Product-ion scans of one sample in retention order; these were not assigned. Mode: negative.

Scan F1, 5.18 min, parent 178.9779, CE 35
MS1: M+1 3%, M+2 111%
44.998 100
90.998 39
47.008 23
134.987 16
122.959 6
150.883 4
92.995 4
94.993 3
88.988 3
168.064 3

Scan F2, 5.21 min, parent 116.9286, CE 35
99.925 100
116.928 60
73.029 16
59.013 4
71.050 3

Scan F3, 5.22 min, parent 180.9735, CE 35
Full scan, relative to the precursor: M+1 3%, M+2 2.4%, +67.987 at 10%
44.998 100
92.993 47
49.004 26
136.983 19
92.919 18
112.985 7
90.904 4
68.995 4
71.941 2

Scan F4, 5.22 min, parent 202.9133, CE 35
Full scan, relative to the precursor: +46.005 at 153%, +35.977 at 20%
75.005 100
72.993 63
44.998 52
70.985 50
86.055 48
59.013 46

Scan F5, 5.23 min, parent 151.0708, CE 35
88.066 100
106.077 59
86.051 35
151.070 11
44.998 6
118.843 4
63.003 3

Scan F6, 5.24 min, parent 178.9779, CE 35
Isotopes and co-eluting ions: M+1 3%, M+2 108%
44.998 100
90.998 42
47.008 27
134.987 24
59.013 4
84.990 4
92.995 3
94.039 3
97.054 3

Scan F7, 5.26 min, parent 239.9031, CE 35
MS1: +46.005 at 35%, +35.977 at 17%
149.620 100
149.630 73
149.611 65
149.638 44
149.602 36
178.298 31
149.593 21
149.647 18
149.655 16
180.390 14

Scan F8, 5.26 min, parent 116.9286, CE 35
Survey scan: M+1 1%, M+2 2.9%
99.925 100
116.928 56
73.029 17
71.050 2
59.013 2

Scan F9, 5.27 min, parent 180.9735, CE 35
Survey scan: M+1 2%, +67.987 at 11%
44.998 100
92.993 46
49.004 25
136.983 20
92.919 18
112.985 6
68.995 5
90.904 4
121.029 4
49.005 3

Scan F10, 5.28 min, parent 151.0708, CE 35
88.066 100
106.077 78
86.051 39
151.070 9
44.998 8
92.026 5
133.845 3

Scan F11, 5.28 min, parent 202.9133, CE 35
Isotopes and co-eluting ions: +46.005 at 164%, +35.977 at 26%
75.005 100
59.013 49
44.998 47
53.070 43

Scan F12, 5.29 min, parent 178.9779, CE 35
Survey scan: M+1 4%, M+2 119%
44.998 100
90.998 43
47.008 24
134.987 23
94.993 5
134.888 3
84.990 3
107.860 3
83.093 3
139.065 3

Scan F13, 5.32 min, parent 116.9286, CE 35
99.925 100
116.928 66
73.029 14
59.013 5
71.050 3

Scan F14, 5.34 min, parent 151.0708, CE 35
88.066 100
106.077 82
86.051 41
151.070 13
44.998 6
109.897 4
58.067 4

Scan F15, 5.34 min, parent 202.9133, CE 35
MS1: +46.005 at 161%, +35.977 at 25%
75.005 100
44.998 66
54.920 57
141.007 50
84.971 49
41.037 46
77.907 45
115.860 44
42.064 41

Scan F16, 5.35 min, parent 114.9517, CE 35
114.951 100
97.931 44
68.995 33
47.002 19
44.998 17
71.014 12
41.998 8
45.970 6
57.024 6
41.014 5

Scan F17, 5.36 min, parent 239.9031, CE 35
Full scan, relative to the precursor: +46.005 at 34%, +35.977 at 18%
174.074 100
96.058 96
48.056 95
207.150 89
83.077 89
84.902 85
199.012 84

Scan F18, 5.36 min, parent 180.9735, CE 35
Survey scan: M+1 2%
44.998 100
92.993 47
49.004 29
92.919 20
136.983 19
68.995 7
112.985 5
90.904 4

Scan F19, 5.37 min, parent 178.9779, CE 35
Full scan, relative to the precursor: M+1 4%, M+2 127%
44.998 100
90.998 44
134.987 26
47.008 21
84.990 3
59.013 3
63.033 3
92.995 3
94.992 3
161.199 3

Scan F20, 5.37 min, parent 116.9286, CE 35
99.925 100
116.928 56
73.029 13
71.050 5
59.013 4

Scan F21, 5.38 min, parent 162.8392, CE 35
118.992 100
44.998 92
162.838 74
118.918 68
134.913 30
119.050 26
92.995 24
145.890 22
140.146 20
43.999 18

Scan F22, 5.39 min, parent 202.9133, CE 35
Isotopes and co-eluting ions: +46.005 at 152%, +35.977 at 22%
75.005 100
44.998 78
117.097 71
148.107 66
116.948 63
155.837 63
75.872 60
180.937 60

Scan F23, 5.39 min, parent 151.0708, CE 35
88.066 100
106.077 62
86.051 28
151.070 10
44.998 6
92.026 4
94.016 4
82.041 3
42.997 3

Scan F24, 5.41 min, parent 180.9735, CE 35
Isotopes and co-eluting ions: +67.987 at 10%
44.998 100
92.993 44
49.003 28
92.919 20
136.983 20
68.995 5
112.985 5
90.904 5

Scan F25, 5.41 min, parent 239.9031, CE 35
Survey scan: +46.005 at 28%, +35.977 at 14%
167.918 100
121.023 75
216.789 72
202.230 70
238.168 68
141.144 66
59.035 59

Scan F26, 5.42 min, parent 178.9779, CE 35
44.998 100
90.998 43
134.987 24
47.008 20
92.995 5
84.990 5
94.993 5
84.971 3
59.013 3
103.985 3

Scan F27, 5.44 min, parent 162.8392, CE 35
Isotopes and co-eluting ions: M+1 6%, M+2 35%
118.992 100
118.918 54
44.998 48
134.913 31
92.995 27
162.839 26
145.890 19
59.014 14
44.030 14
157.872 13

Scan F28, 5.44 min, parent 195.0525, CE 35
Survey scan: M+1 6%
41.998 100
195.051 78
130.992 54
104.928 49
110.035 43
160.842 42
89.021 34
113.021 31
114.027 30
180.028 27

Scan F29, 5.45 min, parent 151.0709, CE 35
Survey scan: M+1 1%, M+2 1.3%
88.066 100
106.077 64
86.051 43
151.070 12
44.998 9
124.008 4
75.092 4
46.984 4
41.004 4

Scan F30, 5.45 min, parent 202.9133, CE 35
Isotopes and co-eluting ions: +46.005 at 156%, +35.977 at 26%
75.005 100
156.077 52
44.998 51
50.960 49

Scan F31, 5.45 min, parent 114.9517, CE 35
114.951 100
97.931 41
68.995 34
47.002 19
44.998 14
41.998 12
71.013 9
57.907 7
85.957 6
44.926 6

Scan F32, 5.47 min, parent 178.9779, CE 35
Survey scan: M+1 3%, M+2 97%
44.998 100
90.998 45
47.008 23
134.987 22
92.995 4
147.835 3
153.035 3
66.092 3
76.982 3
128.120 3

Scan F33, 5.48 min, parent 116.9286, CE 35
99.925 100
116.928 54
73.029 12
71.050 4
59.013 3
87.045 2

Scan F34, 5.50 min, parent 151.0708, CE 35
88.066 100
106.077 63
86.051 46
151.070 8
44.998 7
144.954 4
69.101 4
53.065 3
116.925 3

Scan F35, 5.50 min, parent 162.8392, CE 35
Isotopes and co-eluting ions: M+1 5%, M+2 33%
118.992 100
118.918 69
44.998 69
162.839 58
134.913 33
92.995 21
41.014 17
110.917 17
74.953 17
43.986 16

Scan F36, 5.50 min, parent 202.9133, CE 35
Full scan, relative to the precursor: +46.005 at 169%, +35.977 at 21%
149.624 100
149.614 92
149.633 70
149.604 51
149.587 33
149.642 33
178.296 31
149.595 28
149.650 24
75.005 23

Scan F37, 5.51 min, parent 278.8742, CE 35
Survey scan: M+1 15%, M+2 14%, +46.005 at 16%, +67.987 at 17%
194.888 100
222.883 97
178.301 42
50.728 23
49.277 16
234.807 15
118.264 15
78.779 15
82.335 14
94.616 14

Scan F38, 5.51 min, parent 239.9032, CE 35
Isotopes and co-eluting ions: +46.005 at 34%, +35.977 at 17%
149.616 100
149.626 96
149.607 55
149.635 55
149.599 31
167.918 26
149.652 23
149.580 22
178.300 21
149.590 21

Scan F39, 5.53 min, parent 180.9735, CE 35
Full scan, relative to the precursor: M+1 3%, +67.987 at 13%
44.998 100
92.993 44
49.004 25
92.919 18
136.983 18
68.995 5
90.904 5
112.985 4

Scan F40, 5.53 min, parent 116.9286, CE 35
99.925 100
116.928 60
73.029 13
71.050 4
59.013 3

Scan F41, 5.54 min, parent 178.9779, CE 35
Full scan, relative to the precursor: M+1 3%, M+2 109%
44.998 100
90.998 45
134.987 24
47.008 23
92.995 6
84.990 5
175.079 4
94.993 3
94.961 3
96.065 3

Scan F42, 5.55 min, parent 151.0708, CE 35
88.066 100
106.077 83
86.051 45
151.070 10
57.918 4
44.998 4
137.106 4
54.917 3
59.897 3
55.977 3

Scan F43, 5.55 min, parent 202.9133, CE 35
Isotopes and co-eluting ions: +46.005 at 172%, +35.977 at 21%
44.998 100
129.004 71
75.005 69
95.903 65
68.036 58
151.930 56

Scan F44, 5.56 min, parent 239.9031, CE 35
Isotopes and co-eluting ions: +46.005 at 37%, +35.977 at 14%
149.623 100
149.613 85
149.641 40
178.294 25
149.578 20
149.676 17
62.404 15
192.085 15
86.740 13

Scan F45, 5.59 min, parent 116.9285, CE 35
99.925 100
116.928 58
73.029 12
71.050 4
59.013 4

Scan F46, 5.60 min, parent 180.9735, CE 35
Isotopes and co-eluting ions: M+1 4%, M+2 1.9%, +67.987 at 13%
44.998 100
92.993 45
49.004 28
136.983 21
92.919 20
68.995 5
112.985 5
90.904 4
127.873 2

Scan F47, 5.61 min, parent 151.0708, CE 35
88.066 100
106.077 57
86.051 34
151.070 8
44.998 6
92.026 4
55.987 4
84.915 3
47.071 3

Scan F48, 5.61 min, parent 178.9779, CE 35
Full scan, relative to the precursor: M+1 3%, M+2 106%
44.998 100
90.998 38
134.987 22
47.008 20
84.990 4
92.995 4
94.993 4
106.023 3
76.982 3
129.872 3

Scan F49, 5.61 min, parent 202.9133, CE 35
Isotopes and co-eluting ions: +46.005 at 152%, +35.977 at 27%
75.005 100
44.998 77
134.865 48
164.913 47
113.901 42

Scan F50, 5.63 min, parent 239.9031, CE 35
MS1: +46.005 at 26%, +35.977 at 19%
181.099 100
167.918 92
72.026 88
57.088 88
219.837 86
124.025 86

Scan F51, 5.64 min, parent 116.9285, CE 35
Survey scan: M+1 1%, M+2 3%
99.925 100
116.928 58
73.029 13
71.050 3
59.013 3

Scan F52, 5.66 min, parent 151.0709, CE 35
88.066 100
106.077 68
86.051 40
151.070 11
44.998 5
63.050 4
92.026 4
60.035 4
118.902 3

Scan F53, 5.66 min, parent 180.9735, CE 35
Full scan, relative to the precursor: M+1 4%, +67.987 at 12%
44.998 100
92.993 46
49.003 27
92.919 19
136.983 18
68.995 7
112.985 5
90.904 3

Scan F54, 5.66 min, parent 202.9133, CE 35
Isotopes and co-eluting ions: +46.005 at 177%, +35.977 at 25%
75.005 100
72.001 75
59.013 74
199.995 61
133.903 56
131.164 56

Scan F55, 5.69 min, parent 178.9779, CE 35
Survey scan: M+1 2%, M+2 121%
44.998 100
90.998 38
47.008 20
134.987 20
92.995 8
84.990 4
59.014 3
142.901 2

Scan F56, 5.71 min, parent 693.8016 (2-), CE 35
693.799 100
343.184 22
684.793 19
149.618 14
685.294 13
149.628 11
149.608 8
149.637 7
663.282 7
229.141 6

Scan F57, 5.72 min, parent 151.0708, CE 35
88.066 100
106.077 64
86.051 35
151.070 8
44.998 7
92.026 6
107.050 5
93.034 4
85.111 4
66.047 3

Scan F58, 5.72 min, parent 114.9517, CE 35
114.951 100
97.931 53
68.995 40
47.002 20
44.998 19
41.998 10
78.054 6
83.927 6
61.073 6
58.998 5

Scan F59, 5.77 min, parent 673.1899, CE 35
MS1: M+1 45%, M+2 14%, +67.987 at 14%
469.098 100
210.983 98
340.041 75
153.962 41
237.014 39
283.019 26
228.014 21
301.030 19
171.972 13
203.082 8

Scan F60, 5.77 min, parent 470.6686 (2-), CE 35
470.667 100
283.140 81
185.056 79
128.035 68
461.662 65
265.129 50
397.183 42
141.066 32
462.163 21
167.045 14

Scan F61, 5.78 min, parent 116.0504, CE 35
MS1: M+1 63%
116.050 100
99.925 59
41.998 14
78.991 6
104.072 6

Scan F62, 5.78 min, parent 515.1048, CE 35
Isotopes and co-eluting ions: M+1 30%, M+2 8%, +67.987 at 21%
210.983 100
237.014 46
153.962 45
238.016 42
470.100 38
211.984 34
341.043 27
284.021 22
228.013 21
171.972 19

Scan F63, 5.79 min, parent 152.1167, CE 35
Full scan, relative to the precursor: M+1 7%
152.116 100
44.998 30
108.127 19
47.947 18
99.035 17

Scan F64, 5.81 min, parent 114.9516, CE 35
114.951 100
97.931 40
68.995 37
47.002 21
44.998 10
41.998 8
103.041 6
41.003 6

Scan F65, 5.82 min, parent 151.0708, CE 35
88.066 100
106.077 66
86.051 38
151.070 12
44.998 8
92.026 7

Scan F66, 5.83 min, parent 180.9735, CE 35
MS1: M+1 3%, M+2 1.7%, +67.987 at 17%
44.998 100
92.993 48
49.004 26
92.919 17
136.983 17
112.985 7
68.995 7
90.904 6
135.045 2

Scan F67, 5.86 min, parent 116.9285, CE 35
99.925 100
116.928 58
73.029 11
71.050 7
59.013 2

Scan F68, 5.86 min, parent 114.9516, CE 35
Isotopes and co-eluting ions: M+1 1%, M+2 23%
114.951 100
97.931 38
68.995 34
47.002 21
44.998 17
41.998 6

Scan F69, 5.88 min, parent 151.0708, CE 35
88.066 100
106.077 72
86.051 43
151.070 9
44.998 6
107.050 5
75.076 5
112.015 4
49.016 4
120.875 4

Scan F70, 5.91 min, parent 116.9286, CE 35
99.925 100
116.928 52
73.029 11
71.050 6
59.013 2

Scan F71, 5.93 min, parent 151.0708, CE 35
88.066 100
106.077 64
86.051 30
151.070 8
92.026 5
127.087 3
57.044 3
51.035 3
101.043 3

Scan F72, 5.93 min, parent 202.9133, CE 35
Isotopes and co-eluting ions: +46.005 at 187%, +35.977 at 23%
87.008 100
74.024 69
116.050 63
44.998 51
75.005 42
82.020 42
121.003 40
73.029 39
97.066 39
187.207 35

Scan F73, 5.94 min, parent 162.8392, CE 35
118.992 100
44.998 71
118.918 54
92.995 29
162.839 25
134.913 21
145.890 12
110.067 12
160.082 11
98.084 11

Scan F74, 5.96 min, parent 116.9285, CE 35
99.925 100
116.928 62
73.029 10
71.050 4
59.013 2

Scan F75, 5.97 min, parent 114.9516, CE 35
114.951 100
97.931 52
68.995 50
47.002 25
44.998 17
41.998 12
71.013 8
99.001 7
78.982 7
47.940 6

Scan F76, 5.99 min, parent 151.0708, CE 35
88.066 100
106.077 80
86.051 40
108.032 16
44.998 8
109.040 8
151.070 6
135.946 5
82.049 4
92.026 4

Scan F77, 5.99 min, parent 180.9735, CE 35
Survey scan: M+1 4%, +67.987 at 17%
44.998 100
92.993 40
49.004 26
92.919 16
136.983 16
121.029 8
68.995 8
112.985 5
119.050 4
90.904 3

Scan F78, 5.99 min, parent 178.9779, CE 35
44.998 100
90.998 42
134.987 24
47.008 24
92.995 8
68.995 6
98.991 6
84.990 5
122.035 5
94.992 4

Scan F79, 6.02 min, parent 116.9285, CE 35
99.925 100
116.928 56
73.029 10
71.050 4

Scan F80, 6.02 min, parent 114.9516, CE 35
114.951 100
97.931 53
68.995 39
44.998 22
47.002 20
41.998 9
59.013 7
90.072 6
48.040 6

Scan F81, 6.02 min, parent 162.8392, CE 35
118.992 100
44.998 61
118.918 40
162.838 35
92.995 23
134.913 19
94.994 16
58.052 16
119.050 15
41.003 13

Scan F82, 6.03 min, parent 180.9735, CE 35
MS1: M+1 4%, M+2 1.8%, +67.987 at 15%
41.998 100
44.998 6
61.970 4
46.001 4
89.948 4
55.897 3
60.960 3
61.888 3
40.996 3
49.947 3

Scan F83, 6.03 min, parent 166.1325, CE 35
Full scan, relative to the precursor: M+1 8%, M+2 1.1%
124.121 100
166.132 10
122.142 6
41.003 4
155.156 2
84.991 2
110.980 2
57.077 2

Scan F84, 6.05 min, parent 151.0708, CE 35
88.066 100
106.077 69
86.051 40
151.070 11
44.998 8
92.026 6
107.050 4
140.088 4

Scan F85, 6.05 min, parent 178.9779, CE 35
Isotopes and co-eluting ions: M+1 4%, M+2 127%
44.998 100
90.998 43
134.987 27
47.008 19
92.995 13
84.990 7
94.955 3
90.924 3
87.987 3
59.013 3

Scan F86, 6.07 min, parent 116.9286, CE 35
99.925 100
116.928 55
73.029 11
71.050 4

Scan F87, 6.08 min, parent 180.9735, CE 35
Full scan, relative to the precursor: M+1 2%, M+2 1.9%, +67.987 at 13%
44.998 100
92.993 37
49.003 26
136.983 20
92.919 19
68.995 6
112.985 4
90.904 4

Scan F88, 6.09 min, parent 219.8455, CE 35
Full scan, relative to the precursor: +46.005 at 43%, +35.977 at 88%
129.867 100
219.844 43
182.006 38
189.109 36
210.847 34
134.972 33
42.008 32

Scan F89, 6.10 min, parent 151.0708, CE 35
88.066 100
106.077 73
86.051 34
151.070 11
44.998 6
127.871 4
75.103 3
69.034 3
50.991 3
54.960 3

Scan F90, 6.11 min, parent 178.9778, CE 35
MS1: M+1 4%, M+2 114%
44.998 100
90.998 41
47.008 22
134.987 19
92.995 9
84.990 6
94.993 5
68.995 4
122.958 3
122.908 3

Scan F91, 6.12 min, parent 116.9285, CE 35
99.925 100
116.928 57
73.029 10
71.050 4

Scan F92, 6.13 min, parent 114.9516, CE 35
114.951 100
97.931 64
68.995 39
47.002 26
44.998 20
41.998 8
42.923 6

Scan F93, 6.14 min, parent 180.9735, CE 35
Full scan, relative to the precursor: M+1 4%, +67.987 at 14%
44.998 100
92.993 41
49.004 28
136.983 17
92.919 15
68.995 6
112.985 4
90.904 4
136.909 2

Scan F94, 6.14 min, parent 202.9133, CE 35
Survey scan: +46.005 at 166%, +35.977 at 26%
75.005 100
44.998 78
57.034 63
75.035 61
57.925 61

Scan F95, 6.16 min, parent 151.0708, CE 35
88.066 100
106.077 76
86.051 34
151.070 11
44.998 8
92.026 4
52.042 3
49.067 3
41.046 3

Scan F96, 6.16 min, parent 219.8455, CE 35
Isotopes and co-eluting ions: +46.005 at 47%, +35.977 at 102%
129.867 100
219.844 39
44.998 37
97.866 31
109.011 31
54.002 30

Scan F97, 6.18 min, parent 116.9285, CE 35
99.925 100
116.928 55
73.029 9
71.050 3

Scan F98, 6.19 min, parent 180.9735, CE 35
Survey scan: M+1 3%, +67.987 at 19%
44.998 100
92.993 43
49.003 25
92.919 17
136.983 16
112.985 7
68.995 7
90.904 4
97.009 2

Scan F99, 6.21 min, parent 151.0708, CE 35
88.066 100
106.077 58
86.051 36
151.070 10
92.026 5
44.998 4
69.027 3

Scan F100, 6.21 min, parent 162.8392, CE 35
118.992 100
92.995 46
44.998 40
118.918 32
162.839 22
134.913 15
119.050 14
75.003 11
94.994 10
45.046 9

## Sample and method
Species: Homo sapiens
Acquired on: Thermo Orbitrap Fusion Lumos Tribrid
Material: bone marrow serum
Method: reversed-phase negative
Treatment: CD19 CAR T cell therapy
Clinical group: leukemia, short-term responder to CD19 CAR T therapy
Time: day 28 after CAR T infusion
Sample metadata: outcome: Short term responders
Title: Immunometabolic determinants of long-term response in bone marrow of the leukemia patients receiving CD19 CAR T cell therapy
